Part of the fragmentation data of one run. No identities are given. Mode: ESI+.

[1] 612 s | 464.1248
{124.1566, 0.783} {289.0640, 1.000} {362.8667, 0.906}

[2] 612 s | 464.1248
{110.8922, 0.059} {151.1258, 0.037} {181.1005, 0.046} {195.2072, 0.073} {219.1468, 0.047} {239.0107, 0.035} {244.2568, 0.055} {286.0387, 0.035} {293.3469, 0.130} {320.2381, 0.034} {328.8622, 0.037} {342.2476, 0.052} {347.2575, 0.035} {353.1701, 0.033} {363.3110, 0.068} {375.4311, 0.033} {376.3624, 0.067} {389.2909, 0.044} {390.4217, 0.036} {391.2494, 0.041} {392.2012, 0.043} {401.3425, 0.088} {402.2333, 0.047} {404.1172, 0.221} {405.1704, 0.057} {406.1104, 0.087} {417.0826, 0.048} {423.0419, 0.127} {427.3419, 0.047} {428.2369, 0.068} {429.1429, 0.170} {435.4834, 0.121} {445.3012, 0.593} {446.3459, 0.838} {447.0552, 1.000} {455.9613, 0.046}

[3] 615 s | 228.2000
{95.0652, 0.027} {97.0877, 0.034} {109.0726, 0.028} {128.9984, 0.023} {147.0727, 0.021} {151.0456, 0.033} {175.1119, 0.404} {193.1008, 0.974} {210.2231, 0.179} {211.1425, 1.000}

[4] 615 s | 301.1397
{107.0827, 0.025} {143.0092, 0.021} {152.1971, 0.024} {165.0885, 0.023} {181.1723, 0.055} {230.1085, 0.034} {231.1887, 0.046} {240.2198, 1.000} {241.0643, 0.089} {242.0948, 0.024} {245.1783, 0.205} {259.2279, 0.026} {283.1657, 0.282} {284.1228, 0.030} {284.8589, 0.033}

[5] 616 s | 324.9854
{95.0355, 0.066} {101.0099, 0.040} {109.0471, 0.066} {123.0106, 0.079} {137.0015, 0.083} {152.1496, 0.079} {152.8864, 0.048} {163.1647, 0.037} {167.1118, 0.037} {181.0664, 0.077} {190.8865, 0.035} {193.1255, 0.042} {195.1450, 0.073} {197.0641, 0.039} {201.0772, 0.041} {205.2074, 0.029} {207.2313, 0.037} {209.0960, 0.047} {213.2234, 0.043} {223.2305, 0.039} {225.0470, 0.062} {237.2556, 0.155} {249.1752, 0.047} {251.0592, 0.076} {261.2458, 0.030} {264.0929, 0.058} {265.2319, 0.176} {267.2089, 0.178} {278.2182, 0.071} {279.1986, 0.124} {283.1422, 0.048} {289.2398, 0.140} {293.1196, 0.208} {306.2109, 0.173} {307.1604, 1.000} {308.1455, 0.110}

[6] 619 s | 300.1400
{121.0657, 0.043} {122.9520, 0.048} {136.0421, 0.036} {139.0593, 0.059} {141.0540, 0.057} {144.0736, 0.118} {167.0368, 0.129} {168.0937, 0.043} {181.2181, 0.034} {182.1787, 0.076} {195.1069, 0.059} {199.1950, 0.026} {200.0699, 0.191} {205.2415, 0.097} {212.1937, 0.146} {225.8690, 0.068} {229.2197, 0.022} {240.2769, 0.103} {241.0750, 0.329} {253.2365, 0.059} {254.2370, 0.117} {255.9254, 0.107} {257.2150, 0.060} {258.1649, 0.129} {270.0370, 0.070} {272.0272, 0.152} {273.1217, 0.034} {279.8915, 0.023} {282.0775, 0.680} {283.1777, 1.000} {284.3313, 0.033}

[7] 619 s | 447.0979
{112.9311, 0.063} {115.0737, 0.067} {123.1174, 0.093} {124.9516, 0.133} {126.0188, 0.233} {149.0708, 0.059} {163.0467, 0.059} {165.1076, 0.056} {222.7926, 0.068} {285.1732, 0.060} {290.2704, 0.055} {294.3353, 0.381} {341.2075, 0.051} {342.1564, 0.150} {343.0502, 0.197} {344.1173, 0.401} {359.4356, 0.068} {360.2051, 0.103} {362.0962, 0.062} {363.1772, 0.227} {363.8609, 0.064} {365.4524, 0.052} {368.9675, 0.074} {370.2447, 0.155} {385.0509, 0.072} {387.8604, 0.080} {390.4758, 0.169} {413.3875, 0.053} {420.4799, 0.078} {425.1193, 0.053} {429.3605, 0.419} {430.2320, 1.000} {431.2000, 0.404} {432.1963, 0.620} {439.6715, 0.434} {440.3928, 0.081}

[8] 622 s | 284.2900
{83.9448, 0.025} {88.9835, 0.028} {100.1034, 0.041} {123.0523, 0.036} {125.1041, 0.029} {126.1168, 0.039} {164.9443, 0.055} {166.0519, 0.060} {168.0189, 0.034} {169.0610, 0.025} {177.2090, 0.035} {178.1038, 0.048} {183.1918, 0.046} {184.1839, 0.065} {186.1094, 0.057} {200.1340, 0.064} {206.1109, 0.039} {212.1687, 0.025} {220.0390, 0.056} {222.1287, 0.046} {223.1444, 0.038} {224.2005, 0.233} {237.2296, 0.053} {238.2029, 0.122} {238.9947, 0.037} {240.2937, 0.054} {242.1572, 0.133} {247.1114, 0.046} {248.2493, 0.063} {249.1757, 0.047} {252.1159, 0.048} {257.1840, 0.026} {266.1341, 1.000} {267.1143, 0.637} {267.8227, 0.037} {269.0019, 0.049}

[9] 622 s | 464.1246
{111.0419, 0.023} {122.9661, 0.039} {176.9971, 0.049} {239.1652, 0.042} {278.1634, 0.024} {305.1386, 0.022} {319.2799, 0.026} {333.3185, 0.034} {334.2511, 0.029} {338.4199, 0.021} {364.3692, 0.031} {375.3099, 0.034} {387.1849, 0.025} {389.2072, 0.024} {400.3466, 0.053} {403.1630, 0.111} {404.2566, 0.139} {405.2206, 0.023} {417.4134, 0.027} {418.3239, 0.048} {421.2142, 0.032} {422.3041, 0.038} {423.0721, 0.040} {427.2953, 0.047} {428.2981, 0.129} {429.2524, 0.063} {433.3684, 0.023} {445.2763, 0.651} {446.2731, 1.000} {447.2480, 0.123} {455.2169, 0.024}

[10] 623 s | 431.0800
{164.9422, 0.031} {209.1084, 0.024} {311.3226, 0.104} {318.9963, 0.022} {320.9512, 0.046} {341.0027, 0.189} {342.0764, 0.151} {343.0492, 1.000} {344.1935, 0.026} {345.1759, 0.026} {357.1093, 0.028} {359.0347, 0.031} {360.9314, 0.196} {371.2347, 0.049} {373.2165, 0.038} {413.2974, 0.047} {414.1642, 0.021} {414.9892, 0.130}

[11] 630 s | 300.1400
{67.0242, 0.043} {83.0582, 0.040} {114.0607, 0.173} {126.1480, 0.053} {137.0857, 0.029} {156.1052, 0.058} {160.1472, 0.120} {170.1854, 0.043} {182.1286, 0.094} {197.7925, 0.065} {200.2238, 0.020} {223.1444, 0.023} {240.2251, 0.285} {241.0677, 0.202} {244.1912, 0.089} {245.1812, 0.022} {252.2057, 0.051} {254.2709, 0.061} {282.2216, 0.862} {283.1455, 1.000}

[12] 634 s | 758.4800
{120.9665, 0.026} {133.1009, 0.025} {149.0447, 0.044} {159.1867, 0.023} {184.0731, 1.000} {189.1845, 0.023} {221.0833, 0.058} {233.1102, 0.021} {249.9928, 0.023} {255.0533, 0.023} {265.7430, 0.021} {281.0512, 0.122} {283.2632, 0.038} {299.0606, 0.085} {341.0179, 0.044} {355.0688, 0.054} {357.1475, 0.067} {374.2050, 0.043} {379.2472, 0.022} {415.0366, 0.075} {443.5298, 0.022} {446.1427, 0.023} {505.2370, 0.054} {575.4274, 0.563} {585.1239, 0.030} {699.4190, 0.336} {699.9169, 0.106} {700.9199, 0.033}

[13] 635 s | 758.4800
{184.0825, 0.107} {280.9396, 0.165} {298.9610, 0.044} {355.0474, 0.035} {364.8482, 0.024} {374.1148, 0.051} {400.1712, 0.037} {429.0214, 0.112} {430.0369, 0.057} {433.1815, 0.033} {437.2466, 0.025} {444.8104, 0.028} {466.3145, 0.031} {496.3415, 0.031} {502.9026, 0.181} {503.9399, 0.034} {505.0662, 0.134} {539.1835, 0.028} {575.3607, 0.026} {580.2396, 0.027} {638.1842, 0.035} {641.4460, 0.045} {673.1239, 0.130} {674.0363, 0.068} {684.3098, 0.031} {697.5848, 0.058} {699.2161, 1.000} {699.9529, 0.426} {700.9584, 0.076} {702.1683, 0.033} {712.4009, 0.032} {722.0060, 0.026} {726.3163, 0.029} {739.3912, 0.029} {740.4576, 0.191} {741.5195, 0.076}

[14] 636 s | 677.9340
{183.9690, 0.105} {357.2906, 0.088} {358.3629, 1.000} {359.3600, 0.082} {376.2566, 0.075} {593.1605, 0.026} {617.3140, 0.026} {659.3768, 0.038} {660.4095, 0.054} {661.3333, 0.093}

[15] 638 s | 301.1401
{171.0875, 0.043} {189.1597, 0.048} {197.1330, 0.040} {240.2009, 1.000} {245.1702, 0.088} {259.3276, 0.020} {262.9940, 0.028} {265.1884, 0.023} {283.2126, 0.159}

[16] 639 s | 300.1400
{72.0431, 0.047} {95.1198, 0.029} {114.0708, 0.167} {114.9418, 0.025} {122.9141, 0.066} {127.9768, 0.065} {132.8807, 0.122} {142.0830, 0.079} {162.1593, 0.076} {168.0309, 0.354} {169.0702, 0.021} {180.2095, 0.086} {181.0950, 0.075} {203.9975, 0.103} {210.1024, 0.085} {212.0769, 0.088} {226.0586, 0.055} {237.1162, 0.076} {240.0760, 0.064} {242.1427, 0.145} {243.1538, 0.030} {245.0832, 0.079} {257.0868, 0.070} {258.1894, 0.092} {265.2519, 0.072} {272.1488, 0.163} {282.1465, 0.877} {283.1302, 1.000}

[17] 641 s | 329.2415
{95.0159, 0.050} {97.1052, 0.042} {122.9917, 0.138} {136.0831, 0.064} {136.9848, 0.279} {138.0252, 0.044} {145.1508, 0.057} {165.0046, 0.071} {175.0038, 0.070} {181.0496, 0.247} {182.9569, 0.262} {186.0290, 0.192} {187.0786, 0.096} {195.1343, 0.047} {197.0485, 0.335} {210.8653, 0.075} {213.0928, 0.051} {216.2102, 0.056} {233.2495, 0.058} {237.0401, 0.100} {239.0298, 0.132} {241.2180, 0.072} {251.0456, 0.101} {253.0641, 0.242} {255.0833, 0.999} {256.0662, 0.050} {258.0526, 0.042} {268.2076, 1.000} {269.1557, 0.149} {271.1283, 0.056} {283.1119, 0.325} {284.1962, 0.052} {286.1503, 0.043} {297.3434, 0.060} {311.0951, 0.600} {312.1639, 0.185}

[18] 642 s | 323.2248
{123.0485, 0.115} {125.1317, 0.024} {134.9499, 0.034} {137.1476, 0.061} {161.0990, 0.025} {165.1630, 0.071} {169.0258, 0.029} {175.1814, 0.066} {177.1692, 0.031} {179.0595, 0.079} {181.0949, 0.041} {187.0206, 0.030} {191.0266, 0.045} {195.0677, 0.058} {209.1270, 0.140} {216.9893, 0.045} {221.1610, 0.042} {223.1469, 0.042} {227.0041, 0.027} {231.1663, 0.028} {235.0864, 0.133} {239.0794, 0.027} {245.0859, 0.037} {249.1509, 0.066} {251.1830, 0.050} {261.2004, 0.065} {262.2462, 0.114} {263.1250, 0.257} {265.1093, 0.202} {277.2160, 0.126} {279.2731, 0.068} {281.0863, 0.140} {287.2136, 0.074} {291.3190, 0.023} {305.1589, 1.000} {306.1974, 0.053}

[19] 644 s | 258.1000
{89.9673, 0.030} {111.1065, 0.029} {119.0259, 0.036} {132.9331, 0.043} {145.0507, 0.041} {152.1709, 0.039} {155.0994, 0.046} {159.0823, 0.026} {165.8428, 0.072} {168.0189, 0.051} {169.9594, 0.020} {171.1041, 0.036} {173.1680, 0.026} {176.9334, 0.034} {179.9615, 0.032} {186.0939, 0.046} {195.2326, 0.051} {212.0526, 0.071} {214.1904, 0.056} {215.2155, 0.036} {216.0491, 0.030} {222.1755, 0.051} {223.0453, 0.033} {240.0617, 0.464} {241.1240, 1.000}

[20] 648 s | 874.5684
{489.4795, 0.139} {575.4411, 0.263} {577.5100, 0.214} {586.4286, 0.138} {591.3884, 0.234} {601.4108, 0.486} {626.8133, 0.149} {630.3631, 0.161} {642.1083, 0.119} {646.3386, 0.119} {695.9401, 0.172} {704.7766, 0.282} {730.3157, 0.138} {739.5221, 0.158} {760.2803, 0.133} {762.6093, 0.143} {788.8200, 0.400} {789.4583, 1.000} {790.3490, 0.636} {792.5857, 0.152} {793.3480, 0.187} {798.5562, 0.125} {802.9144, 0.200} {811.5410, 0.148} {814.4787, 0.254} {815.4800, 0.737} {816.4769, 0.303} {817.3486, 0.273} {831.6637, 0.191} {840.6754, 0.190} {843.7563, 0.253} {846.0206, 0.153} {852.6958, 0.153} {855.8973, 0.199} {856.6700, 0.970} {857.7206, 0.341}

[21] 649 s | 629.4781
{99.9161, 0.006} {108.9462, 0.007} {114.0634, 0.008} {123.0415, 0.012} {128.9632, 0.007} {133.0858, 0.013} {137.0585, 0.013} {139.8935, 0.007} {143.1493, 0.007} {167.0523, 0.008} {181.0835, 0.011} {186.2150, 0.006} {201.0272, 0.013} {209.0836, 0.007} {303.0823, 0.008} {311.8524, 0.009} {327.1820, 0.010} {334.7920, 0.007} {342.2168, 0.008} {357.1456, 0.010} {436.4998, 0.007} {487.9358, 0.008} {502.8458, 0.009} {526.7217, 0.012} {582.3775, 0.011} {611.4089, 0.011} {615.8920, 0.008} {629.4803, 1.000}

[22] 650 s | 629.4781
{243.1776, 0.132} {253.1528, 0.158} {311.0501, 0.130} {313.1588, 0.130} {323.2911, 0.153} {345.2522, 0.175} {353.2511, 0.122} {357.1173, 0.131} {377.2776, 0.147} {383.2209, 0.163} {395.2507, 0.272} {416.2048, 0.168} {440.0616, 0.171} {485.5702, 0.141} {490.3461, 0.147} {493.1655, 0.329} {497.2676, 0.154} {509.4205, 0.145} {515.2902, 0.139} {541.3184, 0.137} {544.0527, 0.748} {545.1305, 0.550} {547.3154, 0.125} {553.2957, 0.134} {561.4642, 0.129} {568.5032, 0.177} {569.2724, 0.531} {570.2344, 0.232} {571.2880, 0.552} {573.3797, 0.258} {584.5046, 0.172} {585.9951, 0.147} {593.1544, 0.276} {610.6806, 0.314} {611.4620, 0.967} {612.4161, 1.000}

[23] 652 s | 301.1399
{95.1033, 0.021} {151.1004, 0.036} {179.1028, 0.033} {197.1770, 0.021} {205.2148, 0.027} {213.1277, 0.027} {219.2785, 0.045} {240.1951, 1.000} {245.0988, 0.028} {255.0630, 0.028} {257.1963, 0.030} {273.2767, 0.043} {283.1644, 0.119} {284.0668, 0.045} {284.8062, 0.020}

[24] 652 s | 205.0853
{104.0706, 0.118} {205.0859, 1.000}

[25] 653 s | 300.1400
{93.0471, 0.060} {145.0198, 0.090} {152.1043, 0.119} {156.0950, 0.042} {159.9570, 0.039} {194.9945, 0.060} {208.9250, 0.023} {224.1362, 0.069} {224.9214, 0.024} {226.2863, 0.065} {237.1659, 0.075} {240.0857, 0.231} {242.0930, 0.053} {244.2407, 0.046} {245.0066, 0.060} {247.1794, 0.022} {264.2567, 0.032} {268.2376, 0.040} {272.2209, 0.053} {282.1640, 0.297} {283.1890, 1.000} {291.9685, 0.025}

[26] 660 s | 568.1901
{114.0251, 0.057} {140.1562, 0.057} {149.0444, 0.161} {218.8206, 0.054} {223.0635, 0.434} {237.0788, 0.803} {266.9967, 0.080} {281.0511, 0.676} {285.0107, 0.148} {299.0632, 0.318} {337.0806, 0.069} {344.9771, 0.074} {355.0691, 1.000} {369.9853, 0.058} {415.0357, 0.139} {492.0546, 0.059} {492.1271, 0.065} {508.2087, 0.060} {558.6924, 0.077}

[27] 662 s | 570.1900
{371.0961, 0.096} {372.0811, 0.062} {373.0327, 0.281} {505.2180, 0.024} {520.3324, 0.123} {521.0765, 1.000} {552.9022, 0.033} {553.5269, 0.030}

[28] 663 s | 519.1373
{147.0653, 0.186} {149.0447, 0.548} {160.0067, 0.028} {165.1279, 0.029} {167.0552, 0.061} {221.0839, 0.114} {223.0633, 0.061} {262.2590, 0.033} {275.3225, 0.031} {281.0510, 1.000} {299.0611, 0.679} {319.0041, 0.026} {326.9650, 0.200} {341.0161, 0.139} {344.9771, 0.248} {345.4263, 0.033} {359.0269, 0.085} {415.0379, 0.254} {419.9706, 0.032} {511.3711, 0.028}

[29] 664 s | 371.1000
{149.0451, 0.049} {266.9987, 0.550} {268.9785, 0.042} {281.0508, 0.105} {285.0095, 1.000} {299.0616, 0.057} {339.0378, 0.036} {355.0696, 0.847}

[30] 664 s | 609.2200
{151.1539, 0.211} {227.1982, 0.226} {290.0443, 0.387} {297.1310, 0.151} {329.0005, 0.198} {359.2888, 0.157} {387.0714, 0.188} {391.3438, 0.340} {421.3011, 0.156} {423.4656, 0.240} {463.3842, 0.259} {479.1592, 0.278} {489.2693, 0.202} {494.9741, 0.163} {516.3643, 0.333} {523.1270, 0.176} {524.1121, 0.524} {524.8469, 0.200} {533.3771, 0.155} {535.3629, 0.230} {545.6062, 0.172} {546.3415, 0.231} {547.4898, 0.186} {549.5896, 0.426} {551.2100, 0.212} {553.4601, 0.203} {563.0382, 0.327} {565.2145, 0.177} {573.2605, 0.400} {579.4982, 0.162} {582.8683, 0.171} {588.1559, 0.375} {590.6774, 0.555} {591.4187, 0.913} {592.3741, 1.000} {600.8843, 0.168}

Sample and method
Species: Homo sapiens
Mass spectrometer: LTQ Velos ETD
Preparation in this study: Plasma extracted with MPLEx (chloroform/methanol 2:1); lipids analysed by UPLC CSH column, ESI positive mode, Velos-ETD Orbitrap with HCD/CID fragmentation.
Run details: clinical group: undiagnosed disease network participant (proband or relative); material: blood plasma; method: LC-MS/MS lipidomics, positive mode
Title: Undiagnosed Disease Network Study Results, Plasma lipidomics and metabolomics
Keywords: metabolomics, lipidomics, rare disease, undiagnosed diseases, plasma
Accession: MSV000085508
